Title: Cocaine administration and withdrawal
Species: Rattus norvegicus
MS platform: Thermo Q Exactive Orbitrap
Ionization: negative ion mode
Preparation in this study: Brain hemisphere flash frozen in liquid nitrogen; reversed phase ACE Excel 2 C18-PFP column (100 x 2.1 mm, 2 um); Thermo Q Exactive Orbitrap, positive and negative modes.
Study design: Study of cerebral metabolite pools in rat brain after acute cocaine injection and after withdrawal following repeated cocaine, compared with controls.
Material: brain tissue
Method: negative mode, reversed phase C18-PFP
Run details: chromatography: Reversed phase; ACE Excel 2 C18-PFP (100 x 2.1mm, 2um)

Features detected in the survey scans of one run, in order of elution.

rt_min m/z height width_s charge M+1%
6.01 926.1 5.3e3 3 - -
6.02 435.3 1.8e4 2 - -
6.02 631.6 1.6e4 2 - -
6.02 792.4 1.4e4 4 - -
6.02 607.9 1.1e4 3 - -
6.02 665.7 1.1e4 3 - -
6.02 566.1 9.1e3 2 - -
6.02 604.8 8.8e3 2 - -
6.02 908.5 7.0e3 11 - -
6.02 261.2 7.0e3 5 - -
6.02 478.4 6.5e3 3 - -
6.02 639.1 6.4e3 3 - -
6.02 643.3 6.3e3 5 - -
6.02 295.3 6.2e3 5 - -
6.02 825.1 5.0e3 2 - -
6.03 791.7 1.8e4 9 - -
6.03 227.2 1.2e4 2 - -
6.03 460.5 1.0e4 6 - -
6.03 683.4 9.7e3 3 - -
6.03 889.6 9.4e3 5 - -
6.03 824.5 8.9e3 7 - -
6.03 451.5 8.5e3 4 - -
6.03 706.2 8.4e3 2 - -
6.03 716.4 6.2e3 4 - -
6.03 737.3 6.0e3 3 - -
6.03 566.6 5.6e3 3 - -
6.03 539.4 5.4e3 6 - -
6.03 887.2 5.1e3 3 - -
6.03 311.3 2.0e4 7 - -
6.03 394.7 1.6e4 3 - -
6.03 593.6 1.4e4 15 - -
6.03 980.3 1.2e4 2 - -
6.03 909.2 1.1e4 1 1 62
6.03 608.7 1.1e4 3 - -
6.03 940.2 1.1e4 3 - -
6.03 676.6 9.9e3 4 - -
6.03 371.1 9.1e3 3 - -
6.03 947.1 8.1e3 2 - -
6.03 852.7 7.9e3 5 - -
6.03 312.4 7.4e3 4 - -
6.03 406.4 7.4e3 3 - -
6.03 969.8 6.7e3 6 - -
6.03 580.6 6.2e3 3 - -
6.03 689.9 6.2e3 5 - -
6.03 169.1 6.2e3 3 - -
6.03 591.5 6.1e3 6 - -
6.03 229.2 5.8e3 2 - -
6.04 395.5 3.2e4 6 - -
6.04 683.0 2.0e4 5 - -
6.04 890.9 1.9e4 5 - -
6.04 819.0 1.8e4 5 - -
6.04 805.4 1.3e4 6 1 73
6.04 363.3 1.3e4 3 - -
6.04 828.5 1.2e4 3 - -
6.04 448.5 1.2e4 5 - -
6.04 951.3 9.5e3 3 - -
6.04 410.4 9.0e3 3 - -
6.04 942.4 7.9e3 3 - -
6.04 385.1 7.9e3 3 - -
6.04 429.3 7.7e3 6 - -
6.04 744.7 7.2e3 4 - -
6.04 702.6 6.0e3 4 - -
6.04 667.0 5.9e3 3 - -
6.04 693.2 5.7e3 2 - -
6.04 638.3 5.7e3 2 - -
6.05 818.4 1.6e4 13 - -
6.05 293.3 1.6e4 3 - -
6.05 928.1 1.4e4 3 - -
6.05 829.5 1.3e4 6 - -
6.05 184.1 1.3e4 17 - -
6.05 907.6 1.2e4 3 - -
6.05 864.1 1.1e4 4 - -
6.05 477.5 9.5e3 5 - -
6.05 372.4 8.1e3 3 - -
6.05 725.4 6.7e3 3 - -
6.05 882.2 6.2e3 3 - -
6.05 509.5 5.2e3 3 - -
6.05 783.1 3.0e4 10 - -
6.05 325.4 3.0e4 3 - -
6.05 850.6 2.1e4 8 - -
6.05 364.5 1.4e4 3 - -
6.05 835.7 9.2e3 4 - -
6.05 736.5 7.5e3 6 1 47
6.05 878.7 6.9e3 4 - -
6.05 943.0 6.8e3 5 - -
6.06 326.4 1.6e4 4 - -
6.06 587.4 9.3e3 3 - -
6.06 785.0 9.0e3 2 - -
6.06 610.4 5.8e3 2 - -
6.06 704.6 5.4e3 10 - -
6.06 439.4 5.3e3 3 - -
6.06 780.4 5.2e3 3 - -
6.07 782.4 2.5e4 7 - -
6.07 807.5 1.2e4 5 - -
6.07 460.5 9.0e3 5 - -
6.07 365.4 8.0e3 4 - -
6.07 565.6 6.9e3 6 - -
6.07 865.0 6.6e3 3 - -
6.07 806.1 5.8e3 2 - -
6.07 425.7 5.7e3 4 - -
6.08 833.6 2.7e4 20 - -
6.08 850.3 2.2e4 5 - -
6.08 903.7 1.8e4 3 - -
6.08 327.3 1.3e4 4 - -
6.08 743.5 1.2e4 3 - -
6.08 527.5 1.1e4 2 - -
6.08 479.5 1.1e4 3 - -
6.08 886.7 9.7e3 13 - -
6.08 523.4 7.8e3 6 - -
6.08 706.8 7.3e3 7 - -
6.08 964.2 6.4e3 4 - -
6.08 250.3 5.5e3 12 - -
6.08 424.4 5.4e3 7 - -
6.08 574.6 5.2e3 3 - -
6.08 718.6 2.7e4 16 - -
6.08 343.3 2.3e4 2 - -
6.08 297.3 1.1e4 6 - -
6.08 606.8 1.1e4 7 - -
6.08 740.6 8.1e3 2 - -
6.08 705.5 7.6e3 6 - -
6.08 159.0 5.8e3 10 - -
6.08 679.5 5.6e3 4 - -
6.08 927.4 5.2e3 4 - -
6.09 298.3 2.6e4 3 - -
6.09 700.5 2.3e4 14 1 62
6.09 627.4 2.1e4 11 - -
6.09 435.0 1.5e4 2 - -
6.09 157.1 1.2e4 32 - -
6.09 694.5 1.0e4 3 - -
6.09 630.9 8.6e3 4 - -
6.09 326.8 8.4e3 3 - -
6.09 341.3 8.1e3 3 - -
6.09 685.3 7.0e3 3 - -
6.09 958.7 7.0e3 2 1 90
6.09 378.9 6.6e3 4 - -
6.09 754.6 6.2e3 6 - -
6.09 361.4 5.8e3 2 - -
6.09 519.4 5.7e3 3 - -
6.09 739.5 5.6e3 6 - -
6.09 507.6 5.4e3 8 - -
6.09 449.6 5.4e3 5 - -
6.09 692.7 5.0e3 3 - -
6.10 789.5 3.1e4 14 - -
6.10 875.6 2.4e4 14 1 52
6.10 885.3 2.4e4 5 - -
6.10 943.7 2.4e4 7 - -
6.10 682.5 1.9e4 4 1 63
6.10 626.4 1.6e4 9 - -
6.10 781.9 1.4e4 3 - -
6.10 902.6 1.1e4 5 - -
6.10 475.5 1.0e4 20 - -
6.10 675.5 9.5e3 12 - -
6.10 433.3 9.0e3 4 - -
6.10 620.4 8.9e3 3 1 45
6.10 629.4 8.5e3 4 - -
6.10 784.6 8.4e3 4 - -
6.10 744.8 6.0e3 4 - -
6.10 437.5 5.8e3 3 - -
6.10 420.3 5.6e3 4 - -
6.10 892.4 5.6e3 3 1 49
6.11 657.6 3.7e4 8 1 51
6.11 560.6 3.4e4 16 - -
6.11 822.4 3.0e4 11 - -
6.11 351.3 2.7e4 3 - -
6.11 653.4 2.5e4 9 - -
6.11 637.5 2.4e4 3 1 34
6.11 761.6 2.4e4 18 1 42
6.11 533.5 2.0e4 3 1 39
6.11 719.6 1.8e4 6 - -
6.11 819.4 1.4e4 6 - -
6.11 687.1 1.3e4 3 - -
6.11 372.8 1.3e4 3 - -
6.11 882.9 1.2e4 7 - -
6.11 299.3 1.1e4 5 1 28
6.11 945.4 1.1e4 3 - -
6.11 609.0 1.0e4 14 - -
6.11 673.9 9.8e3 4 - -
6.11 519.6 9.3e3 6 - -
6.11 610.0 9.3e3 1 - -
6.11 856.2 7.4e3 3 - -
6.11 429.4 6.6e3 5 - -
6.11 374.8 5.9e3 4 - -
6.11 666.1 5.7e3 2 - -
6.11 745.8 5.5e3 3 - -
6.11 390.4 5.3e3 7 - -
6.11 612.2 5.0e3 6 - -
6.11 267.3 3.4e4 3 1 23
6.11 517.5 3.2e4 21 - -
6.11 654.6 2.0e4 13 - -
6.11 656.6 1.4e4 6 - -
6.11 594.6 7.7e3 7 - -
6.11 733.6 6.8e3 3 - -
6.11 801.5 6.7e3 3 1 81
6.11 739.3 6.0e3 7 - -
6.11 366.5 5.8e3 3 - -
6.11 710.2 5.7e3 4 - -
6.11 474.6 5.1e3 6 - -
6.12 625.4 2.4e4 11 - -
6.12 773.6 1.7e4 7 - -
6.12 173.0 1.3e4 2 - -
6.12 296.2 7.7e3 2 - -
6.12 641.4 7.6e3 4 - -
6.12 673.2 7.4e3 8 - -
6.12 777.9 7.3e3 3 - -
6.12 887.8 7.0e3 5 - -
6.12 564.7 6.8e3 13 - -
6.12 684.4 6.0e3 7 - -
6.13 774.6 1.9e4 2 - -
6.13 844.6 1.8e4 5 - -
6.13 637.9 1.5e4 5 - -
6.13 890.4 8.2e3 6 - -
6.13 667.5 6.1e3 3 - -
6.13 424.7 5.2e3 2 - -
6.13 643.2 1.6e4 9 1 61
6.13 916.3 9.5e3 6 - -
6.13 302.3 8.9e3 4 - -
6.13 443.5 6.3e3 3 - -
6.13 866.5 5.4e3 2 - -
6.14 877.8 1.1e4 2 - -
6.14 696.1 6.9e3 6 - -
6.15 301.3 2.6e4 11 - -
6.15 916.6 1.5e4 4 - -
6.15 628.5 1.4e4 8 - -
6.15 729.6 1.2e4 3 - -
6.15 944.7 1.1e4 7 - -
6.15 647.6 1.1e4 5 - -
6.15 663.3 1.0e4 6 - -
6.15 685.7 7.8e3 4 - -
6.15 856.5 7.8e3 1 - -
6.15 941.0 7.3e3 4 - -
6.15 639.6 7.0e3 5 - -
6.15 398.2 7.0e3 3 - -
6.15 521.8 5.4e3 2 - -
6.16 655.6 1.3e4 7 - -
6.16 715.6 1.1e4 8 - -
6.16 710.9 8.9e3 2 - -
6.16 397.0 8.1e3 6 - -
6.16 318.6 7.2e3 4 - -
6.16 891.8 6.7e3 4 - -
6.16 763.7 6.1e3 4 - -
6.16 697.0 5.5e3 2 - -
6.16 561.6 2.4e4 8 1 42
6.16 362.5 1.3e4 2 - -
6.16 714.5 1.1e4 7 - -
6.16 722.5 1.1e4 7 - -
6.16 357.2 9.0e3 3 - -
6.16 328.7 8.7e3 2 - -
6.16 389.2 8.4e3 8 - -
6.16 724.6 8.0e3 4 - -
6.16 675.1 7.1e3 6 - -
6.16 583.8 5.8e3 2 - -
6.16 583.3 5.3e3 4 - -
6.16 677.8 5.1e3 3 - -
6.17 883.2 1.5e4 9 1 86
6.17 465.4 1.3e4 4 - -
6.17 315.2 1.0e4 11 - -
6.17 519.5 9.1e3 3 - -
6.17 652.6 7.4e3 4 - -
6.17 638.9 6.5e3 5 - -
6.17 372.1 6.3e3 5 - -
6.17 596.4 6.3e3 3 - -
6.18 884.8 1.4e4 3 - -
6.18 681.4 1.1e4 10 - -
6.18 609.5 7.7e3 3 - -
6.18 915.5 6.7e3 7 - -
6.18 851.5 5.5e3 4 - -
6.19 393.3 2.4e4 3 1 28
6.19 952.0 2.3e4 6 - -
6.19 324.4 2.3e4 2 - -
6.19 378.9 2.3e4 3 - -
6.19 834.5 1.6e4 16 1 33
6.19 671.9 8.5e3 7 - -
6.19 287.4 7.0e3 3 - -
6.19 641.3 6.9e3 2 - -
6.19 111.0 6.8e3 1 - -
6.19 710.5 6.1e3 3 - -
6.19 397.6 5.9e3 3 - -
6.19 914.9 5.4e3 3 - -
6.19 790.6 2.0e4 32 1 45
6.19 720.7 1.2e4 8 - -
6.19 933.0 1.0e4 10 - -
6.19 422.1 9.6e3 3 - -
6.19 369.4 8.0e3 3 - -
6.19 662.4 8.0e3 4 - -
6.19 945.4 7.6e3 2 - -
6.19 907.7 7.6e3 3 - -
6.19 902.4 7.2e3 1 - -
6.19 663.1 6.9e3 5 - -
6.19 799.9 6.6e3 4 - -
6.19 602.0 6.3e3 2 - -
6.19 950.1 5.8e3 1 - -
6.20 928.4 1.8e4 4 - -
6.20 645.0 1.2e4 3 - -
6.20 732.6 9.0e3 4 - -
6.20 308.4 7.3e3 4 - -
6.20 775.7 5.8e3 5 - -
6.20 608.7 5.1e3 3 - -
6.20 786.4 5.0e3 3 - -
6.21 823.5 1.5e4 2 - -
6.21 630.8 1.0e4 3 - -
6.21 943.1 8.8e3 4 - -
6.21 676.0 7.0e3 3 - -
6.21 892.1 6.7e3 3 - -
6.21 882.5 6.7e3 5 - -
6.21 807.0 5.4e3 7 - -
6.21 684.6 5.3e3 3 - -
6.22 867.2 2.3e4 3 - -
6.22 870.1 2.0e4 4 - -
6.22 373.0 6.8e3 6 - -
6.22 367.4 5.5e3 4 - -
6.22 891.3 5.4e3 7 - -
6.22 809.1 5.1e3 3 - -
6.22 716.6 3.1e4 9 - -
6.22 441.4 2.3e4 3 1 13
6.22 465.6 7.1e3 2 - -
6.22 725.5 6.6e3 7 - -
6.22 278.4 5.2e3 3 - -
6.23 425.3 1.5e4 3 - -
6.23 723.6 1.2e4 6 - -
6.23 770.6 9.4e3 5 - -
6.23 800.4 7.8e3 6 - -
6.23 399.0 7.8e3 2 - -
6.23 896.2 7.6e3 3 - -
6.23 904.7 6.6e3 4 - -
6.23 819.0 6.0e3 4 - -
6.23 644.5 5.1e3 2 - -
6.24 536.6 2.7e4 6 1 56
6.24 857.8 1.2e4 5 - -
6.24 884.1 1.1e4 4 - -
6.24 842.3 1.0e4 2 1 56
6.24 721.5 1.0e4 4 - -
6.24 322.4 8.5e3 5 - -
6.24 939.1 7.8e3 3 - -
6.24 426.3 7.3e3 3 - -
6.24 712.4 7.0e3 5 1 67
6.24 916.0 6.6e3 3 - -
6.24 879.7 6.3e3 1 - -
6.24 804.9 1.5e4 5 1 47
6.24 810.1 1.2e4 3 - -
6.24 689.7 9.5e3 8 - -
6.24 886.4 7.8e3 2 - -
6.24 764.9 5.5e3 3 - -
6.25 354.9 2.4e4 2 - -
6.25 797.1 2.0e4 4 1 48
6.25 907.8 1.8e4 3 1 48
6.25 910.2 1.0e4 3 1 45
6.25 792.6 9.1e3 5 1 54
6.25 398.2 9.1e3 3 - -
6.25 944.7 8.8e3 4 - -
6.25 913.8 7.8e3 3 1 45
6.25 939.5 7.0e3 5 - -
6.25 856.3 6.9e3 2 - -
6.25 339.4 6.8e3 3 - -
6.25 905.3 6.1e3 3 1 75
6.25 771.7 5.5e3 4 - -
6.25 400.0 5.4e3 3 - -
6.25 739.4 5.3e3 3 - -
6.25 892.6 5.3e3 4 - -
6.25 901.2 5.2e3 5 - -
6.25 754.6 5.1e3 2 1 58
6.26 782.8 2.9e4 4 1 64
6.26 928.6 1.6e4 3 - -
6.26 804.4 8.7e3 2 - -
6.26 824.5 6.3e3 4 - -
6.26 801.2 6.3e3 2 - -
6.26 889.4 5.9e3 3 - -
6.26 865.2 5.2e3 7 - -
6.27 991.9 1.4e4 2 1 56
6.27 966.2 1.1e4 4 1 56
6.27 716.3 8.9e3 2 - -
6.27 206.8 8.7e3 7 - -
6.27 950.3 7.7e3 4 - -
6.27 111.1 7.3e3 5 - -
6.27 907.1 7.2e3 6 - -
6.27 989.0 7.0e3 3 1 48
6.27 990.9 6.9e3 3 - -
6.27 964.8 5.3e3 4 - -
6.27 936.7 5.3e3 5 - -
6.27 941.2 5.1e3 2 - -
6.28 250.7 1.5e4 6 - -
6.28 101.0 1.2e4 11 - -
6.28 925.0 1.0e4 4 - -
6.28 993.5 7.3e3 4 1 32
6.28 454.6 6.8e3 5 - -
6.28 972.4 5.5e3 3 1 71
6.28 987.4 5.2e3 3 - -
6.28 356.6 2.9e4 4 1 6
6.28 334.9 1.9e4 4 - -
6.28 440.7 1.7e4 5 1 13
6.28 506.9 1.4e4 4 - -
6.28 824.8 1.1e4 3 - -
6.28 286.8 9.7e3 6 - -
6.28 378.8 9.4e3 5 - -
6.28 264.7 7.4e3 4 - -
6.28 590.6 6.4e3 6 - -
6.29 484.6 2.2e4 4 - -
6.29 272.8 1.8e4 5 1 9
6.29 184.9 1.2e4 7 - -
6.29 348.0 1.1e4 4 - -
6.29 925.5 1.0e4 2 - -
